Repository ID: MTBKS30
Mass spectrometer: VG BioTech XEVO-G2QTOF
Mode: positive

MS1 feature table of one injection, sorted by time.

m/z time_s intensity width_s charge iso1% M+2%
614.889 46 7.8e2 3 - - -
413.926 46 6.6e2 1 - - -
926.833 46 5.9e2 2 2 65 -
726.879 46 5.6e2 2 - - -
613.900 46 5.5e2 1 - - -
755.869 46 5.5e2 2 - - -
453.905 46 5.1e2 1 - - -
160.992 46 4.8e2 1 - - -
698.860 46 4.5e2 2 - - -
115.988 46 1.4e3 4 - - -
584.900 46 1.2e3 1 - - -
582.889 46 1.2e3 1 - - -
354.932 46 1.1e3 3 - - -
204.968 46 1.1e3 2 - - -
227.984 46 1.1e3 1 - - -
106.004 46 6.6e2 4 - - -
854.846 46 5.2e2 1 - - -
134.995 46 1.4e3 4 - - -
297.943 46 7.5e2 2 - - -
425.951 46 4.9e2 1 - - -
527.899 46 9.0e2 1 - - -
107.000 46 8.0e2 3 - - -
498.915 46 7.7e2 1 - - -
500.907 46 4.3e2 1 - - -
286.962 46 1.3e3 1 - - -
204.964 46 7.0e2 1 - - -
468.925 46 5.4e2 1 - - -
227.993 46 4.8e2 1 - - -
356.936 47 6.6e2 1 - - -
414.925 47 4.4e2 1 - - -
413.869 47 6.8e2 1 - - -
107.002 47 4.9e2 1 - - -
584.876 47 4.5e2 1 - - -
498.897 47 6.6e2 1 - - -
413.920 47 5.5e2 0 - - -
411.935 47 4.5e2 1 - - -
527.906 47 5.7e2 0 - - -
584.897 47 4.6e2 0 - - -
146.164 47 1.1e3 1 - - -
352.885 47 1.4e3 1 - - -
145.169 47 6.7e2 2 - - -
436.852 47 5.5e2 1 - - -
434.843 48 1.2e3 1 1 24 -
351.883 48 5.9e2 1 - - -
688.724 48 4.4e2 1 1 48 -
324.863 48 1.1e3 1 - - -
602.772 48 9.2e2 1 - - -
406.852 48 6.4e2 1 - - -
602.768 48 6.0e2 1 - - -
604.767 48 5.7e2 1 - - -
656.709 48 1.3e3 1 - - -
574.740 48 6.0e2 1 - - -
742.666 48 5.2e2 1 - - -
740.674 48 8.3e2 1 - - -
658.713 48 8.2e2 1 - - -
910.586 48 5.0e2 1 1 41 41
189.160 48 5.3e2 1 - - -
574.759 48 4.9e2 1 - - -
994.555 48 4.7e2 1 1 34 81
796.607 49 4.6e2 1 - - -
908.585 49 5.3e2 1 1 50 -
824.639 49 4.9e2 2 - - -
1090.480 49 6.0e2 1 - - -
1048.474 49 5.3e2 1 - - -
1131.476 49 4.3e2 1 - - -
462.766 49 1.2e3 1 - - -
963.545 49 1.2e3 1 - - -
404.837 49 6.3e2 0 - - -
1384.354 49 6.3e2 1 - - -
1174.460 49 6.2e2 1 1 67 -
1214.429 49 5.0e2 1 - - -
1470.284 49 4.5e2 1 - - -
798.615 49 4.4e2 2 - - -
1132.461 49 1.3e3 1 - - -
459.771 49 8.3e2 2 - - -
1298.383 49 5.3e2 1 1 74 -
1299.407 49 4.6e2 2 - - -
794.612 49 1.2e3 2 1 15 -
1046.509 49 1.0e3 2 - - -
1216.401 49 7.2e2 1 1 78 51
921.541 49 6.4e2 1 - - -
1174.435 49 5.6e2 1 1 75 53
210.877 49 4.8e2 1 - - -
374.820 49 9.8e2 2 - - -
1300.387 49 8.6e2 1 1 48 57
1130.472 49 8.4e2 1 - - -
1005.522 49 7.6e2 2 1 84 -
1131.455 49 6.9e2 1 - - -
1216.434 49 6.5e2 1 - - -
1215.412 49 5.6e2 1 - - -
965.558 49 5.2e2 1 - - -
882.583 49 4.8e2 1 - - -
1385.344 49 4.6e2 1 1 82 55
962.531 49 1.3e3 2 - - -
546.747 49 6.5e2 1 - - -
712.675 49 5.7e2 1 - - -
796.617 50 1.3e3 2 - - -
1047.510 50 8.6e2 1 - - -
376.804 50 8.6e2 2 - - -
1133.454 50 7.7e2 1 1 96 -
921.563 50 7.0e2 2 1 58 85
965.529 50 6.8e2 1 - - -
464.718 50 5.6e2 1 - - -
1216.453 50 5.1e2 1 1 58 -
1134.437 50 4.4e2 1 - - -
716.612 50 6.4e2 1 - - -
966.516 50 5.7e2 1 - - -
880.569 50 1.1e3 1 - - -
1052.452 50 4.7e2 1 - - -
293.849 50 5.4e2 2 - - -
1214.415 50 5.3e2 1 - - -
464.741 50 4.6e2 1 - - -
1051.474 50 4.3e2 1 - - -
548.693 50 9.2e2 1 - - -
632.645 50 7.8e2 1 - - -
601.762 50 5.1e2 0 - - -
464.729 50 1.1e3 1 - - -
712.656 50 9.6e2 0 - - -
716.621 50 8.0e2 1 - - -
382.768 50 6.1e2 2 - - -
718.606 50 5.9e2 1 - - -
970.495 50 4.8e2 1 - - -
296.804 50 1.1e3 2 - - -
382.763 50 9.6e2 1 - - -
634.656 50 5.6e2 1 - - -
632.668 50 4.6e2 1 - - -
183.962 50 6.0e2 1 - - -
532.717 50 5.9e2 1 - - -
265.930 50 5.6e2 1 - - -
298.804 50 5.3e2 1 - - -
349.884 50 1.0e3 1 - - -
448.741 51 1.4e3 1 - - -
331.875 51 1.0e3 1 - - -
450.740 51 7.7e2 1 - - -
265.921 51 7.3e2 1 - - -
601.771 51 5.3e2 0 - - -
196.859 51 5.3e2 0 - - -
183.959 51 7.7e2 1 - - -
195.976 51 4.4e2 1 - - -
236.080 51 1.2e3 2 - - -
323.844 51 6.2e2 1 - - -
165.965 51 4.6e2 1 - - -
224.985 51 1.0e3 1 - - -
114.893 51 1.2e3 1 - - -
175.120 51 8.2e2 1 - - -
286.781 51 6.1e2 1 - - -
167.021 51 1.0e3 1 - - -
160.097 51 9.8e2 3 - - -
176.092 51 6.1e2 2 - - -
198.124 51 6.1e2 1 - - -
383.836 51 5.4e2 1 - - -
261.928 51 1.2e3 1 - - -
386.721 51 5.7e2 1 - - -
224.989 51 5.4e2 0 - - -
397.854 51 4.5e2 1 - - -
88.039 51 4.5e2 1 - - -
309.058 51 8.1e2 2 - - -
116.035 51 6.9e2 1 - - -
174.881 52 5.8e2 1 - - -
81.033 52 5.2e2 1 - - -
310.815 52 5.4e2 1 - - -
109.028 52 9.2e2 2 1 13 -
120.065 52 7.7e2 2 - - -
394.983 52 6.4e2 2 - - -
279.048 52 9.5e2 3 - - -
163.060 52 4.7e2 1 - - -
176.095 52 4.5e2 2 - - -
115.086 53 7.6e2 1 - - -
173.126 53 9.6e2 1 - - -
186.011 53 5.7e2 1 - - -
258.109 53 1.3e3 1 - - -
159.076 53 6.6e2 2 - - -
357.018 53 4.8e2 2 - - -
174.885 53 5.5e2 1 - - -
115.088 53 4.7e2 1 - - -
222.021 53 6.9e2 1 - - -
149.061 53 1.1e3 1 - - -
159.077 53 6.9e2 1 - - -
247.052 53 6.8e2 1 - - -
134.081 53 6.3e2 1 - - -
174.893 53 1.1e3 1 - - -
145.048 53 5.8e2 1 - - -
357.026 53 1.1e3 2 - - -
249.034 53 6.1e2 1 - - -
357.033 54 5.3e2 2 - - -
174.889 54 7.5e2 1 - - -
134.079 54 4.9e2 1 - - -
174.898 54 4.3e2 1 - - -
285.014 54 4.9e2 2 - - -
249.037 54 1.1e3 3 - - -
302.029 55 8.9e2 1 - - -
286.098 55 5.9e2 1 - - -
249.033 55 7.5e2 1 - - -
490.186 55 1.2e3 1 - - -
517.005 55 5.4e2 1 - - -
98.984 56 1.4e3 7 - - -
476.162 56 8.4e2 2 - - -
723.201 56 6.1e2 0 - - -
279.047 56 1.4e3 4 - - -
441.098 56 9.3e2 3 - - -
351.070 56 9.2e2 2 - - -
70.065 56 8.5e2 1 - - -
147.074 56 8.2e2 2 - - -
186.075 56 6.0e2 2 - - -
576.098 56 5.8e2 1 1 31 -
525.163 56 5.5e2 1 - - -
147.062 56 5.2e2 1 - - -
117.072 56 1.2e3 2 - - -
187.108 56 7.8e2 1 - - -
558.088 56 7.4e2 0 - - -
505.175 56 5.9e2 1 - - -
147.077 56 7.9e2 1 - - -
271.081 56 7.5e2 2 - - -
652.237 56 6.3e2 1 - - -
783.209 56 5.2e2 1 - - -
544.131 56 9.7e2 2 - - -
414.051 56 5.9e2 3 - - -
525.669 56 5.1e2 1 - - -
109.028 57 1.3e3 3 - - -
157.049 57 1.1e3 3 - - -
686.247 57 1.1e3 3 - - -
139.038 57 9.6e2 2 - - -
128.040 57 7.6e2 3 - - -
705.177 57 7.1e2 1 - - -
307.104 57 5.3e2 1 - - -
264.070 57 5.0e2 1 - - -
652.226 57 4.8e2 3 - - -
115.039 57 1.0e3 4 - - -
326.117 57 9.3e2 3 - - -
705.188 57 8.9e2 2 - - -
153.076 57 6.8e2 2 - - -
157.013 57 5.7e2 2 - - -
199.065 57 5.4e2 2 - - -
111.044 57 9.7e2 3 - - -
147.065 57 9.6e2 2 - - -
146.116 57 6.8e2 3 - - -
133.139 57 9.4e2 1 - - -
146.092 57 6.2e2 2 - - -
523.184 57 5.8e2 1 - - -
738.133 57 5.2e2 1 - - -
129.054 57 1.2e3 3 - - -
541.143 57 7.7e2 3 - - -
199.061 57 6.4e2 3 - - -
361.133 57 5.9e2 1 - - -
269.149 57 5.6e2 2 - - -
99.044 57 1.3e3 2 - - -
263.017 57 1.2e3 3 - - -
307.096 57 1.1e3 1 - - -
251.139 57 9.0e2 3 - - -
256.081 57 8.5e2 2 - - -
247.063 57 8.5e2 1 - - -
181.053 57 8.2e2 2 - - -
505.175 57 6.3e2 1 - - -
259.083 57 5.5e2 2 - - -
253.071 57 5.3e2 1 - - -
303.153 57 4.9e2 3 - - -
285.114 57 4.7e2 1 - - -
335.074 57 1.2e3 4 - - -
225.016 57 8.9e2 4 - - -
206.104 57 8.6e2 1 - - -
323.080 57 6.6e2 2 - - -
143.125 57 5.6e2 1 - - -
783.222 57 5.4e2 1 - - -
465.207 57 1.3e3 2 - - -
576.103 57 1.0e3 1 - - -
344.133 57 9.7e2 2 - - -
558.079 57 7.0e2 1 - - -
172.094 57 4.8e2 2 - - -
189.039 58 7.5e2 4 - - -
146.089 58 6.5e2 2 - - -
204.125 58 6.2e2 2 - - -
182.081 58 5.3e2 1 - - -
299.133 58 4.5e2 2 - - -
307.102 58 8.2e2 1 - - -
525.171 58 7.6e2 3 - - -
101.059 58 6.1e2 2 - - -
271.078 58 5.9e2 2 - - -
738.174 58 4.5e2 1 - - -
128.107 58 8.8e2 3 - - -
256.084 58 7.3e2 1 - - -
525.664 58 4.5e2 2 1 42 -
308.084 58 4.5e2 1 - - -
264.075 58 4.5e2 1 - - -
130.086 58 1.3e3 3 - - -
160.098 58 1.0e3 3 - - -
351.071 58 7.9e2 1 - - -
181.051 58 6.9e2 1 - - -
137.058 58 5.8e2 2 - - -
685.235 58 5.6e2 2 - - -
154.085 58 5.2e2 3 - - -
337.087 58 1.3e3 3 1 17 11
523.184 58 5.1e2 1 - - -
739.158 58 4.7e2 1 - - -
146.052 58 4.5e2 2 - - -
263.014 58 1.3e3 1 - - -
206.100 58 8.4e2 1 - - -
157.017 58 5.5e2 1 - - -
496.204 58 4.8e2 1 - - -
460.216 58 4.5e2 1 - - -
490.174 58 1.1e3 2 1 16 -
558.087 58 9.7e2 2 - - -
128.043 58 8.1e2 1 - - -
783.222 58 5.7e2 0 - - -
337.089 58 1.2e3 3 - - -
723.205 58 7.0e2 1 - - -
576.093 58 6.9e2 2 1 35 -
354.108 58 6.8e2 1 - - -
189.044 58 6.8e2 1 - - -
525.165 58 6.0e2 2 1 40 -
128.071 58 5.5e2 2 - - -
146.047 58 5.4e2 1 - - -
441.104 58 9.7e2 1 - - -
837.121 58 6.4e2 2 - - -
465.213 59 8.5e2 0 - - -
351.058 59 4.9e2 2 - - -
308.095 59 9.2e2 2 - - -
836.122 59 4.7e2 1 - - -
460.203 59 1.3e3 3 1 24 -
241.155 59 1.1e3 3 - - -
271.082 59 5.8e2 1 - - -
128.038 59 4.5e2 2 - - -
352.137 59 6.3e2 2 - - -
137.060 59 5.2e2 2 - - -
157.013 59 5.2e2 1 - - -
204.085 59 7.6e2 2 - - -
202.137 59 5.1e2 1 - - -
837.132 59 4.7e2 1 - - -
163.056 59 6.5e2 1 - - -
206.103 59 6.2e2 3 - - -
188.128 59 5.3e2 0 - - -
256.081 59 6.2e2 3 - - -
344.086 59 4.8e2 1 - - -
275.988 59 9.1e2 1 - - -
69.034 59 5.1e2 2 - - -
344.091 60 7.9e2 1 - - -
277.033 60 6.7e2 1 - - -
351.066 60 5.0e2 2 - - -
189.038 60 7.1e2 4 - - -
72.080 60 4.4e2 2 - - -
241.158 60 5.6e2 1 - - -
294.188 60 7.7e2 1 - - -
307.079 60 4.9e2 2 - - -
335.074 60 8.1e2 1 - - -
263.016 60 9.9e2 6 - - -
277.029 60 6.1e2 1 - - -
490.177 60 4.7e2 1 - - -
463.061 61 7.4e2 2 - - -
160.098 61 4.3e2 1 - - -
325.106 61 7.6e2 1 - - -
189.040 61 6.5e2 2 - - -
241.153 61 5.1e2 2 - - -
124.037 61 5.9e2 2 - - -
543.140 61 9.2e2 1 - - -
277.033 61 4.4e2 2 - - -
337.088 61 6.5e2 1 - - -
158.114 62 5.2e2 1 - - -
157.014 62 4.7e2 2 - - -
160.064 62 6.4e2 1 - - -
396.046 62 6.2e2 1 - - -
332.137 62 4.9e2 2 - - -
306.005 62 4.4e2 1 - - -
325.114 62 7.2e2 1 - - -
405.012 62 5.3e2 1 - - -
275.993 62 1.2e3 3 1 8 -
174.076 62 5.2e2 2 - - -
115.035 62 4.3e2 1 - - -
205.949 62 6.6e2 1 - - -
495.008 62 5.8e2 3 - - -
495.024 63 4.5e2 4 - - -
144.101 63 6.2e2 2 - - -
144.103 63 5.7e2 3 - - -
463.055 63 4.3e2 1 - - -
143.033 63 4.4e2 6 - - -
198.153 63 9.2e2 1 - - -
85.028 63 5.0e2 2 - - -
129.017 65 5.3e2 1 - - -
142.127 65 4.9e2 0 - - -
175.024 65 4.4e2 6 - - -
285.916 65 4.3e2 3 - - -
236.147 66 4.5e2 1 - - -
285.910 66 6.5e2 2 - - -
128.951 66 5.4e2 3 - - -
322.972 66 5.8e2 1 - - -
229.975 66 4.4e2 2 - - -
277.934 66 5.1e2 1 - - -
205.951 66 1.3e3 5 - - -
198.148 66 8.6e2 1 - - -
321.962 67 5.9e2 2 - - -
381.086 67 9.5e2 1 - - -
141.961 67 5.0e2 3 - - -
335.981 67 4.7e2 1 - - -
157.014 67 7.2e2 3 - - -
321.956 67 5.7e2 2 - - -
379.964 67 4.4e2 1 1 27 -
263.017 67 4.3e2 3 - - -
277.945 67 4.9e2 1 - - -
322.968 67 4.4e2 1 - - -
141.956 68 5.9e2 1 - - -
188.093 68 5.8e2 2 - - -
381.078 68 8.9e2 1 - - -
